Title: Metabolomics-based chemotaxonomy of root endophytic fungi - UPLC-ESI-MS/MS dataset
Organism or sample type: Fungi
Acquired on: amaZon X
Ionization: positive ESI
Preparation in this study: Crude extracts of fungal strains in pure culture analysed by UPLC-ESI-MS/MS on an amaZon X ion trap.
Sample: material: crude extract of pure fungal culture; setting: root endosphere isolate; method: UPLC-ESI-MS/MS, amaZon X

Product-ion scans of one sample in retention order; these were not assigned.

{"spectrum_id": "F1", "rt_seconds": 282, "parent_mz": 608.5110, "peakList": [[283.0894,4],[327.8574,4],[379.0182,4],[461.0244,9],[476.8655,5],[488.0760,4],[506.8987,4],[509.8981,4],[538.0064,5],[547.1520,6],[562.9001,5],[567.7960,5],[570.9178,5],[573.1256,7],[585.0964,6],[586.0059,5],[589.1438,10],[590.0992,5],[591.2332,100],[592.3043,15]]}

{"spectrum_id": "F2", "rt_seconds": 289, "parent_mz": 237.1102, "peakList": [[118.0490,100],[149.9815,5],[159.0932,6],[175.1301,5],[177.1108,29],[189.1481,7],[195.0223,12],[199.1674,4],[217.0655,13],[219.1262,9]]}

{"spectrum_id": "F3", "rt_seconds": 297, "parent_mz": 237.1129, "peakList": [[118.0784,100],[149.9870,6],[175.0888,5],[177.0900,14],[177.9018,4],[195.0219,21],[217.1125,11],[219.1791,7]]}

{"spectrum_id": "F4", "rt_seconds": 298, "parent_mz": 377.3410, "peakList": [[169.0531,5],[308.0475,32],[309.0598,100],[310.0280,16],[360.1472,5]]}

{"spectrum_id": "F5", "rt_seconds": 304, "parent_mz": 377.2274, "peakList": [[156.0869,4],[171.0737,7],[197.1281,5],[249.1374,5],[251.1671,31],[252.1577,9],[283.2097,6],[289.2236,4],[296.0389,6],[298.1583,5],[302.0474,5],[305.1909,9],[306.8768,6],[307.9947,38],[309.0611,100],[309.9406,6],[323.0359,5],[335.1047,4],[340.1533,7],[342.2286,6],[354.3479,6],[357.0494,15],[358.1436,16],[359.1879,29],[359.9353,4],[360.2654,10],[361.0281,8]]}

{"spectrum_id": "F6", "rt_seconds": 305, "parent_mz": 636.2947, "peakList": [[205.0413,14],[233.0620,38],[248.2676,15],[261.0900,56],[309.1928,11],[337.0822,10],[376.1467,100],[377.1182,22],[379.0369,10],[484.1837,11],[490.0222,11],[521.2299,58],[571.0792,9],[589.7173,11],[590.9413,17],[591.2993,33],[591.8271,13],[592.2561,25],[599.1602,11],[600.8865,21],[616.1738,9],[616.8765,11],[617.1675,25],[618.1695,75],[619.2792,100],[620.1964,22],[622.9709,13],[627.2044,14]]}

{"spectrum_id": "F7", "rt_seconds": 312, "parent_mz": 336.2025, "peakList": [[149.1347,15],[155.0833,13],[171.1163,14],[173.1584,27],[179.1991,19],[207.0297,16],[225.0663,13],[227.1650,14],[232.0698,15],[239.1181,23],[255.2009,16],[257.2070,16],[261.9821,13],[276.1788,12],[277.1501,20],[287.1216,14],[292.2055,26],[299.1479,29],[300.1771,61],[300.9417,19],[305.1041,16],[316.1377,40],[317.0849,100],[318.1776,74],[318.8967,12],[319.0884,19],[326.1390,22],[334.4017,14]]}

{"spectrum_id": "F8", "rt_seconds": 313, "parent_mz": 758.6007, "peakList": [[344.1796,35],[345.1971,5],[588.2092,100],[589.1838,21],[641.2672,4],[740.2926,7]]}

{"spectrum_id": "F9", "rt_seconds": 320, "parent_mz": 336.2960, "peakList": [[129.1403,14],[133.1372,20],[138.1409,16],[185.2284,12],[199.9914,14],[202.9598,13],[210.0880,13],[224.0910,12],[237.0083,13],[255.0843,20],[269.1042,16],[273.2181,13],[275.1635,13],[281.2044,19],[289.1314,30],[290.0904,19],[291.1067,19],[299.1531,24],[300.9936,22],[304.0465,17],[313.1166,14],[316.2333,30],[317.1060,100],[318.1757,75],[319.0967,40],[326.0577,19],[326.8967,14],[333.0328,12]]}

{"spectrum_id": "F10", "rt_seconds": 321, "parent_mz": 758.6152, "peakList": [[278.1603,29],[344.1344,34],[345.2134,6],[501.2443,7],[560.2660,12],[588.2241,100],[589.2404,22],[618.0160,7],[626.4318,6],[642.1590,8],[653.8032,6],[693.8017,11],[693.9683,6],[698.2432,6],[710.6808,6],[711.8073,15],[712.0984,8],[712.3922,8],[721.2592,13],[722.1207,6],[723.0519,13],[737.1201,6],[739.0326,7],[739.9425,13],[740.2122,7],[740.6496,6],[741.1203,10],[748.0005,7]]}

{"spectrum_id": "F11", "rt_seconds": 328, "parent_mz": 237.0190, "peakList": [[118.0637,100],[150.0422,6],[177.0511,9],[195.0082,17],[217.1137,12],[219.0627,4]]}

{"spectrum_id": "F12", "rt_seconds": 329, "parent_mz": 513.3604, "peakList": [[245.1091,100],[344.1382,11],[355.1265,8],[356.1496,14],[373.1479,52],[374.0471,10],[414.1925,52],[414.6850,38],[415.1052,8],[434.3681,8],[451.1218,7],[466.9823,13],[476.1979,9],[477.1068,9],[478.0953,10],[478.8328,9],[479.2509,9],[481.1292,8],[483.2718,10],[484.4136,9],[487.1937,8],[493.8575,9],[494.1402,17],[495.2567,57],[496.1710,25],[497.2489,35],[501.5733,9],[504.2658,14]]}

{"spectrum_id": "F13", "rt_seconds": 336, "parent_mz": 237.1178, "peakList": [[108.0559,5],[118.0526,100],[149.9722,7],[177.0669,7],[177.9534,4],[195.0327,19],[217.1163,14],[219.1697,5]]}

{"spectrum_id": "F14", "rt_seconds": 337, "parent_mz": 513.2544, "peakList": [[245.0961,40],[362.0484,12],[373.0751,15],[405.9805,13],[414.1508,22],[434.3235,11],[441.1611,13],[451.1316,11],[453.1136,12],[455.2444,25],[466.0455,18],[467.1953,16],[467.8350,15],[468.1386,14],[476.0546,12],[477.1449,15],[478.0477,12],[479.2128,17],[485.1298,20],[486.2288,11],[488.7773,12],[493.2179,16],[493.7654,11],[494.1351,43],[495.1481,100],[496.0283,17],[496.2612,32],[497.2380,90]]}

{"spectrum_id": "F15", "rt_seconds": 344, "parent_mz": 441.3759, "peakList": [[265.1758,5],[267.1709,6],[283.1137,8],[285.2263,7],[293.1973,9],[301.0741,6],[311.1363,5],[318.1860,6],[331.1981,5],[334.2745,5],[336.1553,5],[347.2940,6],[375.1876,5],[376.2730,6],[381.1908,6],[387.1877,13],[393.2846,14],[396.3461,6],[403.2264,5],[404.1469,7],[405.2363,39],[406.2385,15],[407.1217,9],[411.3440,9],[422.2157,38],[423.2264,100],[424.2697,35],[425.2666,14]]}

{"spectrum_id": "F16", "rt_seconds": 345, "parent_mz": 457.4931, "peakList": [[265.1481,6],[267.0663,5],[281.2260,12],[283.2145,9],[289.1669,7],[293.1721,7],[299.0440,7],[301.1623,9],[309.1700,7],[311.1383,7],[315.1415,5],[357.1392,5],[359.2448,7],[385.2351,7],[403.3108,22],[404.2525,6],[409.2116,6],[410.1469,6],[411.2249,9],[412.1962,6],[420.2040,8],[421.2434,63],[422.2077,23],[423.3306,11],[438.1971,26],[439.2827,100],[440.2625,32],[441.2795,15]]}

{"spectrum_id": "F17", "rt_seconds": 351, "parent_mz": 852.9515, "peakList": [[398.3406,16],[399.3759,6],[706.4312,100],[707.4156,36],[708.4467,7]]}

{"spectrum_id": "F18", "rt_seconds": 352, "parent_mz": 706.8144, "peakList": [[380.2723,6],[398.3065,61],[399.3695,20],[560.3320,100],[561.2993,34],[562.4343,6]]}

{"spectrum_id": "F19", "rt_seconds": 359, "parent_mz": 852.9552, "peakList": [[398.3083,27],[399.3407,6],[706.4055,100],[707.4077,51],[708.3986,9]]}

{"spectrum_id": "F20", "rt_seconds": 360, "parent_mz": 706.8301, "peakList": [[380.4332,5],[398.3009,49],[399.3208,10],[560.3364,100],[561.3310,30],[562.2826,7]]}

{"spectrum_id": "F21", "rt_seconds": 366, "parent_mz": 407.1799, "peakList": [[209.1124,6],[223.1552,8],[245.1398,5],[247.0769,6],[249.1199,5],[251.1615,16],[263.1252,7],[265.1474,22],[267.2182,10],[277.1390,5],[280.0866,7],[281.1505,5],[295.1288,5],[301.1441,6],[307.0599,5],[319.1751,11],[337.2020,8],[347.1794,11],[349.2744,5],[351.2432,5],[369.1913,5],[371.2434,16],[372.2127,6],[377.2378,5],[387.2460,34],[388.2596,13],[389.2600,100],[390.2407,29]]}

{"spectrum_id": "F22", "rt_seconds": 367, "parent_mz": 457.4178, "peakList": [[263.1034,5],[267.1720,5],[281.1113,4],[283.1127,6],[299.1437,7],[301.1720,5],[318.2014,4],[391.2611,4],[403.2664,12],[405.2472,9],[409.2033,4],[420.1753,5],[421.2709,36],[422.2725,8],[423.2779,5],[437.2229,10],[438.2658,10],[439.2361,100],[440.2344,26],[441.2596,11]]}

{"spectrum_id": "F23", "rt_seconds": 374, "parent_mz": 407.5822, "peakList": [[209.1029,9],[211.1147,7],[221.0761,5],[225.1136,5],[245.1633,6],[248.1786,5],[249.1140,12],[251.1769,7],[265.1467,10],[266.1317,6],[267.1222,16],[303.1744,6],[307.2326,6],[319.1824,6],[320.1690,7],[321.1425,5],[323.1917,5],[329.2436,6],[337.1329,12],[347.2313,5],[348.1473,11],[363.0550,6],[371.2129,19],[377.2615,5],[379.2295,7],[388.2222,30],[389.2564,100],[390.2532,16]]}

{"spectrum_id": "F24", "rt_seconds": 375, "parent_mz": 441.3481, "peakList": [[265.2020,6],[267.1642,9],[281.1422,11],[283.1172,8],[285.1519,9],[295.1293,5],[299.1101,6],[311.1292,5],[317.2221,8],[319.2062,8],[325.2238,5],[353.2274,8],[359.1949,5],[365.2294,5],[387.2308,17],[393.2242,11],[395.3468,9],[403.2655,15],[404.2949,5],[405.2292,43],[406.2670,14],[409.1415,6],[411.3466,8],[421.2457,40],[422.2371,21],[423.2553,100],[424.2392,20],[425.2617,13]]}

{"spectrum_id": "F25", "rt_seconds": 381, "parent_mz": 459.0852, "peakList": [[161.1093,18],[189.0624,23],[191.1141,27],[207.0828,20],[245.1798,8],[267.1418,8],[283.1198,10],[285.1169,11],[297.2019,6],[299.0979,7],[301.1508,14],[303.1862,20],[313.1993,28],[331.2070,100],[332.2180,17],[363.2094,6],[403.2784,18],[405.2124,13],[411.3195,9],[418.1669,7],[421.2373,38],[422.2524,8],[423.2536,29],[424.3524,9],[439.2138,76],[440.2736,27],[441.2502,63],[442.2433,20]]}

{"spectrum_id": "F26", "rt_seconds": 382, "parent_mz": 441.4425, "peakList": [[175.1118,5],[251.1776,5],[265.1169,9],[267.1722,6],[281.1033,5],[283.1705,12],[284.2092,5],[311.1066,4],[317.0921,5],[321.0786,4],[325.1834,4],[335.1724,4],[337.1818,6],[369.2254,5],[377.1939,5],[387.2524,9],[394.2179,5],[395.2516,10],[404.2964,6],[405.2298,47],[406.2404,14],[407.2458,5],[411.2668,13],[412.2500,5],[422.2623,25],[423.2742,100],[424.2610,25],[425.2410,67]]}

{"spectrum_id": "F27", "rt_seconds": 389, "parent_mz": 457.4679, "peakList": [[225.1600,6],[267.1064,5],[273.1325,5],[281.1035,10],[295.1445,5],[301.2938,6],[311.1046,9],[317.1415,6],[331.2465,9],[343.1390,11],[346.2690,5],[359.2083,5],[375.2561,5],[387.2014,5],[393.2861,5],[403.2264,20],[404.1923,5],[405.1904,12],[409.3120,7],[411.3194,9],[420.2309,10],[421.2501,45],[422.3355,14],[423.2919,15],[438.2714,27],[439.2175,100],[440.2405,35],[441.2135,19]]}

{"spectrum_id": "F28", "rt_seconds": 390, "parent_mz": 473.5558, "peakList": [[235.1984,7],[251.1755,5],[281.1021,5],[297.1255,5],[299.2234,9],[315.1624,5],[317.2109,6],[319.1853,4],[323.2238,5],[333.1024,7],[345.2086,5],[401.1925,7],[403.2226,7],[409.3391,7],[419.1933,14],[420.1786,8],[421.2208,6],[436.2263,11],[437.2365,41],[438.1938,15],[439.2614,12],[454.2902,18],[455.2494,100],[456.1958,29],[457.2682,26]]}

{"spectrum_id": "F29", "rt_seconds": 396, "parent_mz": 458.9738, "peakList": [[227.1360,11],[245.1533,9],[263.0517,15],[265.1244,23],[267.1745,12],[275.1113,10],[281.1638,26],[283.1503,16],[293.1450,15],[301.1656,37],[305.1667,12],[307.1619,10],[309.1462,16],[331.2587,18],[387.3048,13],[393.2537,16],[403.2428,26],[405.2383,42],[411.2621,12],[421.2652,39],[422.2360,19],[423.2742,100],[424.2239,24],[429.2636,14],[439.2409,91],[440.2200,24],[441.2858,79],[442.2285,15]]}

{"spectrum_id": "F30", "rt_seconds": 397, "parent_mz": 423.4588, "peakList": [[225.1574,4],[245.1314,5],[263.1245,15],[264.1833,4],[265.1396,6],[281.1587,51],[282.1052,16],[283.0736,10],[289.1713,5],[291.1321,6],[293.2312,4],[305.1611,10],[307.2281,8],[317.1528,9],[335.1845,11],[363.1642,8],[377.1894,6],[387.2066,31],[388.2336,4],[404.2547,22],[405.2310,100],[406.2613,23],[407.2331,7]]}

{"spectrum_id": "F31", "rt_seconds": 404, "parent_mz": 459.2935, "peakList": [[237.1300,9],[263.0845,10],[265.1364,21],[281.1409,34],[283.1181,16],[297.2058,12],[299.1768,16],[301.1754,11],[307.2107,10],[317.1956,11],[331.1686,12],[377.2977,12],[387.2270,23],[393.2672,10],[395.2430,9],[403.2730,12],[405.2599,53],[406.2287,11],[407.2584,10],[411.2522,16],[421.2602,28],[422.2636,19],[423.2763,100],[424.2064,16],[439.2329,69],[440.2674,36],[441.2663,71],[442.2463,20]]}

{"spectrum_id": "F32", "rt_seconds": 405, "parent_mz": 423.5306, "peakList": [[245.1610,6],[253.1086,4],[263.1227,24],[264.1263,6],[265.1684,5],[273.1186,10],[281.1261,100],[282.1027,21],[283.1011,8],[293.1385,8],[299.1367,7],[307.2184,7],[309.0184,5],[311.2086,5],[333.1790,4],[335.1613,5],[363.2939,5],[377.3369,6],[379.2746,5],[387.2389,21],[388.1796,7],[389.2692,7],[393.2234,5],[404.0914,5],[404.3037,5],[405.2321,92],[406.2503,23],[407.2404,11]]}

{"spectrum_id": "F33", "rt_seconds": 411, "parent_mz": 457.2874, "peakList": [[233.1259,5],[241.2693,6],[243.1010,5],[249.1820,6],[251.0650,4],[267.0980,5],[281.0968,8],[315.1404,5],[327.1608,5],[385.1642,6],[391.3395,5],[395.1300,5],[401.1666,5],[402.2199,8],[403.2355,17],[404.3124,5],[409.2244,7],[410.1532,5],[411.3150,6],[419.2617,12],[420.2166,47],[421.2512,44],[422.2876,8],[437.2511,34],[438.2216,100],[439.2054,93],[440.2526,18],[441.2633,9]]}

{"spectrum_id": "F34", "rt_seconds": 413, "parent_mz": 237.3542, "peakList": [[108.0313,10],[118.0528,100],[149.9927,9],[177.0721,10],[195.0130,21],[217.1570,8],[219.1308,6]]}

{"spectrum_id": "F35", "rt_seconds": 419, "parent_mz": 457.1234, "peakList": [[225.0837,7],[237.1220,7],[239.1409,7],[241.1069,7],[249.1201,7],[253.1344,31],[254.1395,7],[265.1225,7],[269.1497,13],[279.1400,7],[281.1169,11],[297.0843,7],[301.1432,7],[386.2211,7],[391.2773,13],[401.0698,9],[402.3091,8],[403.2600,24],[404.2630,11],[409.2315,8],[419.2488,28],[420.1787,26],[421.2163,54],[422.2275,7],[437.2702,72],[438.2077,100],[439.2533,85],[440.2303,27]]}

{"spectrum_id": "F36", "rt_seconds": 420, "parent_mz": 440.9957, "peakList": [[239.1442,8],[265.1082,10],[281.1977,13],[283.1506,10],[285.1746,9],[299.1587,10],[307.1618,7],[309.1307,9],[323.2024,11],[335.1295,15],[347.1877,10],[353.2460,9],[375.2520,11],[377.2652,18],[387.2477,18],[393.2390,17],[395.2301,13],[396.2584,11],[403.2305,31],[404.2776,9],[405.2630,89],[406.2743,20],[411.2579,9],[413.2610,7],[421.2361,99],[422.2579,40],[423.2633,100],[424.2695,25]]}

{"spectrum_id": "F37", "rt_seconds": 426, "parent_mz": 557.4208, "peakList": [[203.0553,30],[333.3001,4],[360.2056,6],[371.1316,100],[372.1238,18],[373.1055,5],[389.2272,5],[395.2195,48],[396.2055,10],[431.1071,7],[459.0764,4],[496.1817,4],[511.0520,7],[513.0295,6],[521.1918,6],[525.0175,5],[525.9879,6],[538.1532,8],[539.0292,32],[539.2794,13],[540.1910,17],[541.2245,5]]}

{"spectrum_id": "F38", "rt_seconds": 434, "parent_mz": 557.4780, "peakList": [[203.0307,23],[360.2094,13],[371.1656,62],[372.1283,23],[395.2457,23],[466.1016,8],[495.9522,8],[496.1904,11],[511.0219,17],[512.0192,11],[513.0763,19],[515.2043,8],[516.8022,9],[520.0054,18],[521.2705,8],[522.3425,8],[525.0127,39],[526.0010,32],[526.9975,8],[537.8348,13],[538.0819,12],[538.3475,11],[539.0862,100],[539.2668,9],[539.9938,35],[540.2747,20],[541.0250,15],[541.2855,15]]}

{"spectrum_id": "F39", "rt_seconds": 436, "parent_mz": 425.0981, "peakList": [[239.1053,8],[249.0582,8],[265.1197,7],[267.2024,9],[281.0642,7],[283.1295,13],[285.0986,6],[293.2352,6],[299.1819,8],[309.1176,7],[313.1992,6],[319.1583,6],[321.1224,7],[325.1985,8],[335.1108,6],[339.2767,6],[347.2604,7],[371.2187,6],[377.3042,7],[379.2418,10],[387.2696,11],[388.3570,9],[389.2558,33],[395.1999,12],[405.2299,46],[406.1839,24],[407.2427,100],[408.2565,19]]}

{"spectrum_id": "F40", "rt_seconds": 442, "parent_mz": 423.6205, "peakList": [[239.1500,9],[241.0759,5],[265.1578,7],[267.0868,8],[271.1094,5],[281.0918,6],[283.1265,9],[293.1431,5],[295.2192,7],[299.1179,8],[309.1241,7],[321.1816,7],[325.2224,6],[335.2404,10],[337.2144,6],[339.1879,6],[347.2711,7],[363.1938,8],[365.2035,5],[377.3018,17],[387.2503,31],[388.1468,9],[389.2370,9],[395.2261,6],[404.2049,14],[405.2480,100],[406.2393,36],[407.2853,17]]}

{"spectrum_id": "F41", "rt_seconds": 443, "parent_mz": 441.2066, "peakList": [[225.1763,8],[243.1722,6],[247.0857,6],[255.1431,10],[263.1474,6],[265.1004,5],[269.1689,7],[279.0872,7],[283.1616,6],[285.1426,9],[301.1921,9],[305.2174,6],[317.1448,7],[323.1857,6],[335.1824,11],[353.1046,6],[387.2440,9],[388.2360,8],[393.2076,7],[395.2629,10],[403.2271,16],[405.2202,37],[406.2711,11],[411.2738,6],[421.2403,44],[422.2655,26],[423.2525,100],[424.2285,28]]}

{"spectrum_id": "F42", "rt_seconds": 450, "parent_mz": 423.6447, "peakList": [[209.1690,7],[211.0771,6],[215.1306,5],[223.0573,5],[227.2273,5],[229.2175,5],[255.0763,6],[265.2050,5],[267.0848,9],[273.1467,6],[278.1308,5],[281.0836,6],[283.2039,6],[301.1493,8],[305.1862,6],[317.2116,5],[323.1987,7],[335.1595,17],[337.2348,5],[377.1953,10],[387.1565,16],[388.2861,7],[389.2079,8],[396.2519,6],[404.1710,16],[405.2427,100],[406.2130,22],[407.2428,31]]}

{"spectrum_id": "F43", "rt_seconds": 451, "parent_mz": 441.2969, "peakList": [[227.1471,6],[245.1503,10],[267.1523,6],[281.1905,8],[283.0962,13],[285.1479,7],[293.1348,7],[299.1505,7],[311.2327,7],[323.2253,7],[325.1676,8],[329.1922,6],[335.1439,8],[346.9249,6],[357.1481,6],[375.3260,7],[387.2135,9],[393.2257,8],[403.2738,11],[404.2633,7],[405.2474,46],[406.2894,14],[411.2112,9],[421.2566,36],[422.2402,27],[423.2536,100],[424.2740,23],[425.2491,10]]}

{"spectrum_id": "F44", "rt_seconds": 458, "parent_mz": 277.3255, "peakList": [[107.1138,16],[119.1327,24],[123.1318,9],[133.1127,22],[135.1792,26],[137.0554,9],[139.1364,17],[145.0946,8],[147.1160,24],[149.1059,24],[161.1306,21],[163.0874,22],[165.1187,44],[171.0725,22],[175.1489,43],[177.1780,14],[185.1374,11],[189.1461,9],[195.0876,9],[203.1766,11],[207.1605,16],[217.1361,33],[221.1379,21],[231.1954,51],[235.1458,10],[241.1988,62],[249.1954,9],[259.1673,100]]}

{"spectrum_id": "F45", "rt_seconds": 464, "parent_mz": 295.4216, "peakList": [[121.1136,7],[123.0265,4],[135.0470,7],[153.0818,6],[161.1384,9],[165.1552,5],[171.0953,6],[175.1125,6],[179.1825,4],[231.1416,14],[241.1639,9],[248.0015,7],[249.1844,13],[259.1219,14],[276.1279,4],[277.1925,100],[278.1953,7]]}

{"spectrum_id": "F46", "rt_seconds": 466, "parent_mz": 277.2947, "peakList": [[135.0897,12],[145.0538,10],[147.1250,7],[149.1210,11],[157.1016,4],[161.1497,21],[163.2017,8],[171.2091,6],[175.0748,6],[183.1272,8],[193.1685,6],[199.1329,4],[201.0772,9],[207.0848,4],[213.1761,6],[221.1021,7],[231.1468,9],[234.9862,6],[239.1756,21],[241.1416,20],[247.0865,6],[257.2496,42],[258.1103,14],[259.0898,100],[260.1154,13]]}

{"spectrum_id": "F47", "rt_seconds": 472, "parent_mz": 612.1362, "peakList": [[169.1189,5],[187.1127,9],[205.1281,8],[229.0755,100],[230.1062,11],[415.1930,21],[432.0775,6],[432.4176,17],[432.8211,25],[433.0579,18],[433.2798,9],[433.7241,12],[434.1051,16],[551.9918,5],[594.0156,6],[595.2733,4]]}

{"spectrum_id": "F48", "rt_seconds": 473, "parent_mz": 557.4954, "peakList": [[167.0894,5],[169.1394,15],[185.0843,5],[203.1165,7],[337.1951,20],[353.1728,8],[355.1489,5],[371.2148,5],[389.1240,6],[495.2253,5],[496.1691,5],[510.0593,5],[511.0703,6],[512.0953,5],[513.2275,4],[513.9800,5],[521.1750,9],[525.0178,31],[526.0377,27],[527.0885,10],[527.9937,6],[528.9874,5],[529.9105,5],[537.9642,6],[538.3741,12],[539.0485,100],[539.3810,7],[540.0676,29]]}

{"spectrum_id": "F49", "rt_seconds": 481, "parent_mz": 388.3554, "peakList": [[187.1176,12],[199.0456,6],[211.0310,8],[213.0962,8],[215.1839,7],[219.1260,8],[225.1400,6],[239.1468,6],[255.1345,6],[257.1709,7],[269.1901,8],[309.1248,44],[310.1936,11],[326.2230,11],[334.2926,7],[335.1253,100],[336.1409,40],[343.2234,10],[349.2099,6],[352.1572,27],[352.6646,8],[353.1473,90],[354.1793,25],[365.9696,6],[369.1584,13],[370.1454,85],[371.1887,54],[372.1500,16]]}

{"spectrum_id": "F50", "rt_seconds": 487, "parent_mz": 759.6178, "peakList": [[371.1625,45],[373.2105,4],[387.1170,34],[388.2069,8],[395.2254,6],[411.2460,22],[412.1078,5],[535.2758,6],[555.2181,10],[556.2449,5],[557.2146,28],[558.2729,7],[571.2315,13],[573.2267,100],[574.2084,22],[575.2152,6],[581.2711,4],[597.3120,48],[598.3029,12],[599.2537,6],[659.1890,5],[739.2812,6],[741.4272,12],[742.3076,5]]}

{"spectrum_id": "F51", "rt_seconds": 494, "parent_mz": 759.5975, "peakList": [[371.1726,67],[372.0829,9],[411.2582,32],[412.2791,7],[555.2988,15],[557.2592,25],[558.2658,11],[559.2363,9],[560.3556,5],[571.2698,4],[573.2383,100],[574.2376,30],[575.2180,5],[597.2869,46],[598.3092,16],[615.2387,5],[633.2374,4],[661.2200,5],[671.2811,9],[672.2236,6],[697.3167,4],[721.2488,13],[722.1416,6],[739.3639,6],[740.4067,6],[741.3926,13]]}
